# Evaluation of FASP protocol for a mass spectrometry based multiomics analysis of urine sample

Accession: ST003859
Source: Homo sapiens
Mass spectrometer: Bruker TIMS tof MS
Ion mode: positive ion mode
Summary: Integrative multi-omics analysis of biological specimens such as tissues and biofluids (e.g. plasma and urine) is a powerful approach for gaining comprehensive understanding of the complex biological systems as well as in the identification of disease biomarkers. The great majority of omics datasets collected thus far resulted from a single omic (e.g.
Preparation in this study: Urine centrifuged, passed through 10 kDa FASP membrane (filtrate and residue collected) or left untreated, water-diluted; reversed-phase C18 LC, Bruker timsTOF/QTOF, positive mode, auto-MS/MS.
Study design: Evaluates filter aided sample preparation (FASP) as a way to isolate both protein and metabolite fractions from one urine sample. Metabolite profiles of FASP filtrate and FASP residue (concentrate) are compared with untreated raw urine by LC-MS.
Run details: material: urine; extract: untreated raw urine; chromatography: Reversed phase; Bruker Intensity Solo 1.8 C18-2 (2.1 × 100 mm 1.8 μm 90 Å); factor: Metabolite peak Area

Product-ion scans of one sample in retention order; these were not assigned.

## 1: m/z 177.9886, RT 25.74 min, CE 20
50-100% at m/z 131.000, 56.941.
15-50% at m/z 175.136, 157.204, 108.125, 94.087, 85.107, 59.972.

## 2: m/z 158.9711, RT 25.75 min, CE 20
50-100% at m/z 56.941.
15-50% at m/z 55.934.
0-15% at m/z 152.331, 143.798, 140.560, 129.273, 111.091, 82.152, 73.215, 69.189, 54.331, 42.602, 40.615.

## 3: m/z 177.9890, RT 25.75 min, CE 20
50-100% at m/z 55.934.
15-50% at m/z 151.881, 140.024, 43.052.

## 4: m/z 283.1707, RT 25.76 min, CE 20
50-100% at m/z 45.033.
15-50% at m/z 163.151.
0-15% at m/z 264.064, 247.238, 241.033, 208.026, 206.917, 181.004, 139.147, 121.102, 67.050, 56.021, 55.053, 46.935, 46.064, 41.038.

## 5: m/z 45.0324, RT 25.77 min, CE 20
50-100% at m/z 43.460.

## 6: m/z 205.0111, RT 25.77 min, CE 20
50-100% at m/z 116.995, 71.955, 55.934, 41.038.
15-50% at m/z 188.956.

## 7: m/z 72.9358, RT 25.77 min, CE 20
50-100% at m/z 55.932.
0-15% at m/z 69.968, 64.283, 58.076, 48.997, 48.454, 43.030.

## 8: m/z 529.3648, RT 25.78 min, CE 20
50-100% at m/z 335.251, 248.203, 45.032.
15-50% at m/z 525.587, 521.958, 478.364, 447.823, 425.874, 397.291, 386.224, 307.335, 298.060, 277.705, 274.326, 245.098, 239.301, 181.144, 133.085, 94.032, 79.023.

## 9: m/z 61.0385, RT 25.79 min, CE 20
50-100% at m/z 44.980.
15-50% at m/z 59.247, 47.472.

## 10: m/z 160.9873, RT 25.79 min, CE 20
50-100% at m/z 61.039, 56.951.
15-50% at m/z 130.362, 91.438, 85.773, 82.757, 82.425, 75.195, 71.658, 55.983.

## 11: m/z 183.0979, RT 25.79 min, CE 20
50-100% at m/z 68.050.
15-50% at m/z 166.039, 164.806, 69.069, 67.922.

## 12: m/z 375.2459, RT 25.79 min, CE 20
50-100% at m/z 375.243.
0-15% at m/z 356.418, 327.705, 322.920, 319.376, 282.128, 276.753, 250.880, 208.905, 179.123, 176.107, 119.968, 113.131, 97.984, 95.939.

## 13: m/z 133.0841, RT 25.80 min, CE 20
50-100% at m/z 106.488, 103.499, 90.431, 88.649, 84.670, 77.069, 65.417, 45.497, 42.276.

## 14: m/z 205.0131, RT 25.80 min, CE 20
50-100% at m/z 163.000, 70.956, 56.943.
15-50% at m/z 200.771, 151.169, 135.082, 127.066, 116.035.

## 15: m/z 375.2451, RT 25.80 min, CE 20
50-100% at m/z 375.243.
15-50% at m/z 331.966, 315.202, 313.877.
0-15% at m/z 368.208, 353.673, 289.957, 240.957, 226.059, 226.023, 222.106, 206.102, 193.778, 181.923, 180.839, 143.147, 120.118, 90.914, 89.082, 62.027.

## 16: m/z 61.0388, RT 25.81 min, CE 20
50-100% at m/z 43.983.

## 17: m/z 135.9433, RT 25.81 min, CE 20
50-100% at m/z 120.813, 91.808, 43.154.

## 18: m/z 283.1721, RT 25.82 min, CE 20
50-100% at m/z 45.033, 43.053.
15-50% at m/z 222.931, 137.132, 89.102, 89.057, 88.073, 71.085, 67.055, 57.069, 55.054, 44.052, 43.040.
0-15% at m/z 144.266, 142.415, 107.766, 106.154, 101.614, 87.242, 66.448, 66.192, 45.665.

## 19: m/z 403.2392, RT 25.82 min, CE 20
50-100% at m/z 403.236.
15-50% at m/z 393.033, 340.106, 326.789, 324.339, 299.277, 237.011, 235.277, 95.975, 71.048.

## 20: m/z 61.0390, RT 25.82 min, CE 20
50-100% at m/z 44.134.

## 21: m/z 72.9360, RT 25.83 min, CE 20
50-100% at m/z 72.939, 55.933.
15-50% at m/z 71.318, 64.408, 58.162, 55.492, 50.130, 46.701.

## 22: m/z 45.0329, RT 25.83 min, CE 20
50-100% at m/z 45.415.

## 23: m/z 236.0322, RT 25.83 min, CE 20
50-100% at m/z 212.947, 131.003, 106.992.
15-50% at m/z 212.047, 47.947.

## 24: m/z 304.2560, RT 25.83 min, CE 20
50-100% at m/z 304.254, 166.929, 160.918, 102.023.
15-50% at m/z 279.290, 269.941, 261.976, 205.895, 116.926.

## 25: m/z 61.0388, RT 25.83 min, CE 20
50-100% at m/z 54.680, 53.877, 46.660.

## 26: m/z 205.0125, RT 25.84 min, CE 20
50-100% at m/z 137.954, 105.031, 55.933.
15-50% at m/z 95.935.
0-15% at m/z 179.018, 161.913, 120.023, 105.120, 96.030, 71.016, 42.955.

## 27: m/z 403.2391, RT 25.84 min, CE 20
50-100% at m/z 279.831.
15-50% at m/z 388.370, 315.233, 275.097, 256.064, 239.800, 236.977, 207.902, 197.789, 139.845, 102.101, 94.971, 67.064, 57.960.

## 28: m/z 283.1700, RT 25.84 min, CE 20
50-100% at m/z 55.053, 45.033.
15-50% at m/z 159.010, 98.987, 93.070, 83.084, 70.956, 70.072, 57.068, 43.055.
0-15% at m/z 149.708, 143.616, 113.801, 113.275, 104.165, 88.327, 78.379, 75.646, 75.448, 69.732, 48.332, 45.336.

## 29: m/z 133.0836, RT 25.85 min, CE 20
50-100% at m/z 41.037.
15-50% at m/z 116.777, 96.954, 91.369, 91.189, 78.501, 71.669, 69.971, 41.083.

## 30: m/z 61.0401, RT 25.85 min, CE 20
50-100% at m/z 51.838.

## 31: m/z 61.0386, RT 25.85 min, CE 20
50-100% at m/z 57.916, 44.836.

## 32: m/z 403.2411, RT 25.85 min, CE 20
50-100% at m/z 403.243, 313.982.
0-15% at m/z 382.314, 368.670, 356.054, 341.388, 274.243, 246.799, 138.940, 133.147, 109.878, 61.047.

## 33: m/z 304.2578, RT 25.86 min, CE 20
50-100% at m/z 226.051, 202.839, 157.898, 119.030.
15-50% at m/z 282.974, 266.111, 258.287, 247.921, 225.211, 126.928.

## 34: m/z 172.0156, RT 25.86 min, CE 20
50-100% at m/z 161.549, 137.554, 117.676, 103.694, 68.944, 50.407.

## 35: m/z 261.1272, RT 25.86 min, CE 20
50-100% at m/z 261.127.
15-50% at m/z 120.967, 59.049.
0-15% at m/z 250.218, 159.844, 138.111, 129.057, 66.982.

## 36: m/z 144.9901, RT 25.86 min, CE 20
50-100% at m/z 40.970.
0-15% at m/z 127.332, 122.177, 102.516, 84.644, 79.675, 74.382, 56.783, 49.758, 48.261, 45.778.

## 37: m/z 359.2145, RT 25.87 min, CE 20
50-100% at m/z 172.876, 81.032.
15-50% at m/z 325.949, 305.948, 289.355, 214.964, 163.939, 130.879.

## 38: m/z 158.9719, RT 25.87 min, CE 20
50-100% at m/z 56.941.
15-50% at m/z 108.993, 71.927, 44.990.

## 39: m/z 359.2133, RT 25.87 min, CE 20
50-100% at m/z 359.216, 311.859, 245.959, 183.207.
15-50% at m/z 301.075, 256.898, 251.123, 55.933.
0-15% at m/z 349.233, 312.265, 278.743, 125.921, 115.018, 70.952, 59.972.

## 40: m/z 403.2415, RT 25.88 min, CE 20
50-100% at m/z 403.245.
15-50% at m/z 387.872, 385.294, 381.036, 369.999, 364.265, 361.839, 340.865, 337.034, 320.236, 315.356, 286.001, 267.065, 240.864, 229.279, 217.168, 208.887, 108.875, 102.071, 92.080, 68.033, 52.063.
